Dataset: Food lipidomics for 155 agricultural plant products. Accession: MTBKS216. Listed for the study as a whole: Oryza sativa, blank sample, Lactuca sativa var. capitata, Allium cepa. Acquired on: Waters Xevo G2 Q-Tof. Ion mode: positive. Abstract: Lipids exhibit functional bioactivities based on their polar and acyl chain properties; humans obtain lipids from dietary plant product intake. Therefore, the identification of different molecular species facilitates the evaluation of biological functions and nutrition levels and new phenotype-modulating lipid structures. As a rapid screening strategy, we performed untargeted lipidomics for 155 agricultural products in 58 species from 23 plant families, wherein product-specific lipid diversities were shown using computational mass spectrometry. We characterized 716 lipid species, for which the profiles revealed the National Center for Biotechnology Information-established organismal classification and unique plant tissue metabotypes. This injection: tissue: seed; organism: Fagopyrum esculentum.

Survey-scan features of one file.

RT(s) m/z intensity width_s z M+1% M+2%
157 246.166 7.6e2 4 - - -
157 269.178 7.0e2 2 - - -
157 395.262 6.7e2 2 - - -
157 195.103 6.3e2 2 - - -
157 255.156 1.0e3 3 - - -
157 358.298 7.5e2 2 - - -
157 197.154 1.0e3 3 - - -
157 245.142 8.0e2 2 - - -
157 213.151 6.6e2 3 - - -
157 271.270 1.4e3 2 - - -
157 339.290 1.2e3 2 - - -
157 215.128 6.2e2 2 - - -
157 193.123 6.0e2 5 - - -
158 155.107 1.4e3 2 - - -
158 601.416 1.4e3 2 - - -
158 267.157 9.3e2 1 - - -
158 207.161 6.9e2 4 - - -
158 167.109 1.3e3 4 - - -
158 283.279 1.1e3 2 - - -
158 209.126 7.3e2 3 - - -
158 271.151 7.1e2 9 - - -
158 195.122 7.0e2 5 - - -
158 229.138 1.5e3 1 - - -
158 283.273 1.2e3 5 - - -
158 253.143 8.8e2 10 - - -
158 353.341 7.6e2 7 - - -
158 183.100 1.7e3 5 - - -
158 251.165 7.1e2 5 - - -
158 274.166 6.8e2 9 - - -
158 594.399 6.7e2 3 - - -
158 267.123 6.5e2 3 - - -
159 225.113 1.1e3 18 - - -
159 229.106 6.6e2 2 - - -
159 119.090 6.1e2 17 - - -
159 101.061 5.9e2 6 - - -
160 157.092 6.4e2 4 - - -
161 363.309 1.4e3 5 - - -
161 139.049 9.5e2 14 - - -
161 251.124 7.9e2 5 - - -
161 225.149 7.3e2 11 - - -
161 211.096 6.1e2 5 - - -
162 251.188 8.0e2 4 - - -
162 227.204 7.5e2 5 - - -
162 244.159 6.8e2 8 - - -
163 391.283 1.7e3 8 - - -
163 127.075 1.2e3 2 - - -
163 153.093 8.1e2 20 - - -
163 265.255 7.2e2 1 - - -
163 146.981 6.8e2 7 - - -
163 237.151 6.4e2 12 - - -
163 271.274 1.3e3 12 - - -
163 193.143 1.1e3 3 - - -
163 246.173 7.2e2 10 - - -
163 195.128 6.9e2 6 - - -
163 213.113 1.1e3 9 - - -
163 283.262 1.1e3 5 - - -
163 260.151 1.1e3 6 - - -
163 195.138 1.1e3 14 - - -
163 167.108 1.0e3 20 - - -
163 187.097 1.0e3 11 - - -
163 181.124 7.3e2 9 - - -
163 179.108 6.3e2 8 - - -
163 356.319 1.1e3 3 - - -
163 416.316 8.7e2 4 - - -
163 339.303 8.4e2 2 - - -
163 195.100 8.0e2 8 - - -
163 185.079 6.4e2 7 - - -
163 338.337 6.2e2 3 - - -
164 123.082 1.4e3 4 - - -
164 201.113 1.2e3 13 - - -
164 139.053 6.8e2 3 - - -
164 199.140 6.4e2 4 - - -
164 269.248 1.1e3 9 - - -
164 171.104 1.0e3 8 - - -
164 129.094 1.0e3 4 - - -
164 443.378 6.9e2 3 - - -
164 195.104 6.4e2 12 - - -
165 387.147 1.2e3 4 - - -
165 394.217 7.6e2 5 - - -
165 109.102 6.6e2 6 - - -
165 197.154 5.9e2 10 - - -
166 241.143 1.1e3 10 - - -
166 260.154 9.0e2 5 - - -
166 599.438 8.6e2 4 - - -
166 227.163 8.5e2 5 - - -
166 319.193 7.3e2 4 - - -
166 121.121 6.4e2 4 - - -
166 198.185 1.9e3 4 - - -
166 260.148 1.2e3 5 1 22 -
166 197.115 1.2e3 6 - - -
166 283.155 9.0e2 5 - - -
166 125.096 8.7e2 3 - - -
166 250.177 8.7e2 2 - - -
166 127.073 7.4e2 5 - - -
166 133.101 6.4e2 6 - - -
167 153.089 1.6e3 3 - - -
167 424.285 1.5e3 4 - - -
167 115.076 1.4e3 5 - - -
167 227.211 1.4e3 5 - - -
167 149.132 1.3e3 3 - - -
167 107.086 1.1e3 4 - - -
167 111.081 1.0e3 4 - - -
167 181.158 9.5e2 4 - - -
167 179.105 7.5e2 5 - - -
167 147.118 7.4e2 4 - - -
167 139.045 7.3e2 5 - - -
167 271.157 7.2e2 3 - - -
167 208.171 7.2e2 3 - - -
167 211.100 6.4e2 5 - - -
167 473.398 6.1e2 3 - - -
167 139.115 6.1e2 6 - - -
168 417.368 1.2e3 3 - - -
168 271.231 8.3e2 5 - - -
168 165.092 7.0e2 4 - - -
168 237.183 6.4e2 4 - - -
168 274.169 6.3e2 3 - - -
168 420.348 9.6e2 2 - - -
168 283.183 8.9e2 3 - - -
168 246.139 6.7e2 4 - - -
168 181.086 6.5e2 7 - - -
169 391.287 1.6e3 7 - - -
169 439.358 1.5e3 3 - - -
169 460.341 1.2e3 3 - - -
169 338.342 1.2e3 6 - - -
169 156.103 1.1e3 2 - - -
169 223.133 8.5e2 5 - - -
169 209.118 8.1e2 7 - - -
169 382.328 1.9e3 1 - - -
169 188.952 1.6e3 2 - - -
169 251.182 1.2e3 7 - - -
169 141.092 8.4e2 12 - - -
169 197.119 7.0e2 4 - - -
169 228.133 6.4e2 9 - - -
169 239.125 7.9e2 4 - - -
169 288.178 7.6e2 4 - - -
170 171.150 1.1e3 15 - - -
170 243.158 5.9e2 3 - - -
170 311.294 7.5e2 10 - - -
170 269.140 7.2e2 6 - - -
170 190.961 1.0e3 2 - - -
170 253.142 8.9e2 3 - - -
170 310.311 7.9e2 5 - - -
171 225.110 6.6e2 12 - - -
171 129.103 1.1e3 4 - - -
171 193.121 7.9e2 4 - - -
171 280.165 6.2e2 3 - - -
171 107.070 6.6e2 2 - - -
171 156.114 6.4e2 3 - - -
171 119.088 6.2e2 3 - - -
171 144.984 1.1e3 1 - - -
172 137.096 6.4e2 17 - - -
172 251.186 1.2e3 5 - - -
172 253.180 6.8e2 3 - - -
172 420.349 1.9e3 3 - - -
172 269.252 9.5e2 4 - - -
172 138.092 7.2e2 2 - - -
172 217.104 7.1e2 5 - - -
172 251.128 6.0e2 3 - - -
173 430.337 1.4e3 2 - - -
173 251.158 9.4e2 2 - - -
173 195.121 7.9e2 8 - - -
173 385.350 7.5e2 2 - - -
174 229.144 1.2e3 10 - - -
174 171.098 9.9e2 4 - - -
174 195.132 9.4e2 6 - - -
174 256.225 8.8e2 3 - - -
174 269.246 7.2e2 5 - - -
174 384.344 1.2e3 8 - - -
174 195.100 6.1e2 5 - - -
175 171.102 8.8e2 7 - - -
175 267.159 7.3e2 4 - - -
175 151.097 6.7e2 14 - - -
175 417.371 1.7e3 3 - - -
175 181.159 1.7e3 4 - - -
175 211.170 1.5e3 4 - - -
175 191.142 1.4e3 4 - - -
175 209.118 1.1e3 4 - - -
175 246.164 9.6e2 4 - - -
175 146.981 6.8e2 5 - - -
175 270.244 6.4e2 4 - - -
176 431.384 1.5e3 3 - - -
176 287.222 1.5e3 3 - - -
176 444.391 1.1e3 5 - - -
176 227.164 1.0e3 6 - - -
176 209.178 8.8e2 4 - - -
176 235.134 8.7e2 4 - - -
176 262.159 6.9e2 6 - - -
176 227.202 6.3e2 6 - - -
176 131.084 6.2e2 3 - - -
177 195.140 1.0e3 6 - - -
177 306.280 9.7e2 3 - - -
177 245.177 8.3e2 5 - - -
177 185.084 7.8e2 7 - - -
177 115.073 7.2e2 6 - - -
178 139.049 1.2e3 15 - - -
178 185.116 1.0e3 10 - - -
178 293.171 8.1e2 2 - - -
178 257.217 6.0e2 6 - - -
179 239.125 1.2e3 2 - - -
179 269.173 8.7e2 6 - - -
179 215.124 7.0e2 2 - - -
179 316.178 6.3e2 5 - - -
179 187.095 1.1e3 3 - - -
179 274.164 9.2e2 1 - - -
179 419.313 6.1e2 4 - - -
179 155.107 1.3e3 12 - - -
179 153.090 8.3e2 4 - - -
179 295.183 7.2e2 2 - - -
179 246.170 6.4e2 4 - - -
179 276.147 1.0e3 2 - - -
179 251.169 8.7e2 4 - - -
179 237.183 8.1e2 8 - - -
179 199.171 7.7e2 2 - - -
179 199.094 6.9e2 5 - - -
180 157.087 1.2e3 12 - - -
180 239.129 1.1e3 4 - - -
180 418.336 1.1e3 2 1 39 -
180 187.128 7.5e2 2 - - -
180 279.231 6.7e2 1 - - -
180 203.127 6.2e2 2 - - -
180 629.394 8.4e2 2 - - -
180 225.148 7.0e2 1 - - -
180 337.313 6.4e2 1 - - -
180 173.080 6.3e2 5 - - -
180 144.982 1.4e3 14 - - -
180 590.415 1.1e3 4 - - -
180 171.149 1.1e3 5 - - -
180 141.090 8.0e2 7 - - -
181 205.087 1.3e3 31 - - -
181 251.183 1.2e3 5 - - -
181 127.074 7.9e2 3 - - -
181 269.177 6.3e2 5 - - -
181 199.099 6.2e2 5 - - -
181 225.111 1.4e3 2 - - -
181 229.141 1.1e3 4 - - -
181 213.184 9.7e2 2 - - -
181 288.182 8.3e2 2 - - -
181 257.134 7.4e2 3 - - -
181 257.214 7.4e2 3 - - -
181 171.100 1.2e3 3 - - -
181 197.114 1.1e3 2 - - -
181 197.153 8.8e2 5 - - -
181 630.391 8.1e2 2 - - -
181 425.368 7.1e2 3 - - -
181 262.171 6.9e2 2 - - -
182 311.308 1.0e3 2 - - -
182 223.135 7.1e2 5 - - -
182 217.115 7.0e2 2 - - -
182 259.120 6.5e2 3 - - -
182 260.147 1.1e3 7 - - -
182 267.232 8.7e2 3 - - -
183 441.375 1.4e3 4 1 37 -
183 229.145 1.0e3 15 - - -
183 215.126 9.7e2 3 - - -
183 241.143 8.4e2 4 - - -
183 195.119 6.4e2 4 - - -
183 346.309 1.7e3 3 - - -
183 267.150 1.6e3 2 - - -
183 115.077 1.2e3 1 - - -
183 213.150 8.6e2 5 - - -
183 209.118 8.6e2 1 - - -
183 359.317 1.4e3 1 - - -
184 253.143 1.1e3 9 - - -
184 443.383 7.1e2 2 - - -
184 376.339 6.7e2 3 - - -
184 305.246 1.8e3 3 - - -
184 251.189 9.5e2 6 - - -
184 269.250 6.8e2 3 - - -
184 101.060 6.4e2 11 - - -
184 127.109 7.0e2 5 - - -
184 875.544 5.9e2 2 - - -
185 283.265 1.1e3 4 - - -
185 359.309 6.2e2 2 - - -
185 381.236 5.9e2 4 - - -
185 185.080 6.9e2 16 - - -
185 875.522 6.5e2 3 - - -
186 624.449 1.0e3 3 - - -
186 288.183 1.0e3 7 - - -
186 603.468 9.5e2 2 - - -
186 274.164 7.4e2 8 - - -
186 139.073 5.9e2 3 - - -
186 197.118 1.2e3 10 - - -
186 155.107 1.2e3 5 - - -
186 660.538 8.8e2 3 - - -
186 302.196 7.1e2 3 - - -
187 385.337 1.4e3 3 - - -
187 201.115 1.1e3 8 - - -
187 153.091 1.0e3 10 - - -
187 271.154 8.8e2 7 - - -
187 393.296 8.5e2 2 - - -
187 267.232 8.2e2 4 - - -
187 169.122 6.7e2 31 - - -
187 223.135 6.7e2 4 - - -
187 402.359 1.5e3 3 1 32 -
187 251.185 1.2e3 17 - - -
187 225.115 9.7e2 5 - - -
187 269.247 8.2e2 6 - - -
187 195.107 6.7e2 4 - - -
187 225.149 6.3e2 8 - - -
187 234.134 6.3e2 7 - - -
187 367.324 6.2e2 5 - - -
187 243.122 6.2e2 11 - - -
188 171.150 1.1e3 18 - - -
188 185.119 1.1e3 8 - - -
188 139.050 8.5e2 4 - - -
188 267.142 8.4e2 4 - - -
188 211.098 8.1e2 20 - - -
188 195.101 7.5e2 11 - - -
188 143.070 6.0e2 3 - - -
188 255.200 7.0e2 4 - - -
189 213.111 1.0e3 2 - - -
189 373.335 8.5e2 3 - - -
189 269.252 7.6e2 7 - - -
189 239.126 6.6e2 11 - - -
189 218.140 6.8e2 6 - - -
190 167.107 1.2e3 12 - - -
190 155.111 1.2e3 4 - - -
190 394.291 6.3e2 6 - - -
190 269.175 6.2e2 8 - - -
190 223.132 6.2e2 10 - - -
190 244.152 1.0e3 8 - - -
190 478.353 1.0e3 4 - - -
190 285.169 8.5e2 3 - - -
190 155.073 8.5e2 5 - - -
190 209.119 8.0e2 39 - - -
190 325.313 6.8e2 4 - - -
191 392.236 8.8e2 4 - - -
191 142.940 6.0e2 3 - - -
192 524.396 9.4e2 13 - - -
192 197.111 6.7e2 5 - - -
192 246.173 6.6e2 7 - - -
192 215.128 6.1e2 9 - - -
192 422.326 1.8e3 9 1 41 -
192 450.352 1.8e3 7 - - -
192 311.294 1.8e3 4 - - -
192 193.143 1.2e3 3 - - -
192 342.338 6.1e2 5 - - -
192 255.192 5.9e2 4 - - -
193 255.158 1.0e3 10 - - -
193 255.119 8.6e2 4 - - -
193 209.081 8.3e2 11 - - -
193 157.083 7.5e2 3 - - -
193 227.168 6.8e2 4 - - -
193 397.297 6.3e2 5 - - -
193 293.201 6.1e2 4 - - -
193 479.356 5.8e2 7 - - -
194 150.026 9.4e2 9 - - -
194 193.126 9.2e2 5 - - -
194 213.114 9.4e2 70 - - -
194 384.345 8.6e2 7 - - -
194 113.060 7.3e2 4 - - -
194 113.132 7.2e2 8 - - -
195 227.200 8.7e2 5 - - -
195 209.152 6.0e2 7 - - -
195 280.166 1.3e3 4 - - -
195 312.291 1.3e3 3 - - -
195 203.125 7.6e2 4 - - -
195 195.104 7.4e2 4 - - -
195 151.096 7.1e2 15 - - -
195 197.119 6.8e2 5 - - -
196 613.389 9.9e2 2 1 37 -
196 437.344 8.5e2 7 - - -
196 255.162 7.3e2 5 - - -
196 239.121 5.9e2 2 - - -
197 195.136 9.6e2 9 - - -
197 260.151 9.1e2 23 - - -
197 185.126 8.8e2 5 - - -
197 245.138 8.6e2 10 - - -
198 239.135 7.5e2 6 - - -
199 580.436 1.2e3 3 - - -
199 209.112 7.8e2 6 - - -
199 139.046 6.6e2 12 - - -
199 297.248 6.3e2 6 - - -
199 256.228 7.1e2 5 - - -
200 213.111 1.4e3 4 - - -
200 121.121 1.1e3 4 - - -
200 255.192 6.3e2 5 - - -
200 267.151 1.4e3 8 - - -
200 372.313 9.7e2 3 - - -
200 229.140 9.4e2 7 - - -
200 215.128 5.9e2 2 - - -
201 429.371 1.4e3 3 - - -
201 405.298 1.1e3 11 - - -
201 193.146 6.7e2 15 - - -
201 581.434 6.0e2 6 - - -
202 153.094 7.7e2 3 - - -
202 774.562 7.4e2 6 - - -
202 197.118 6.6e2 8 - - -
202 185.154 6.0e2 4 - - -
202 799.580 1.4e3 2 - - -
202 601.381 1.3e3 4 - - -
202 449.329 9.1e2 4 - - -
202 304.176 6.7e2 14 - - -
203 816.571 1.4e3 5 - - -
203 253.182 7.6e2 6 - - -
203 244.155 7.4e2 8 - - -
203 119.091 6.9e2 23 - - -
203 450.346 6.1e2 4 - - -
203 384.360 1.0e3 4 - - -
203 280.167 7.0e2 12 - - -
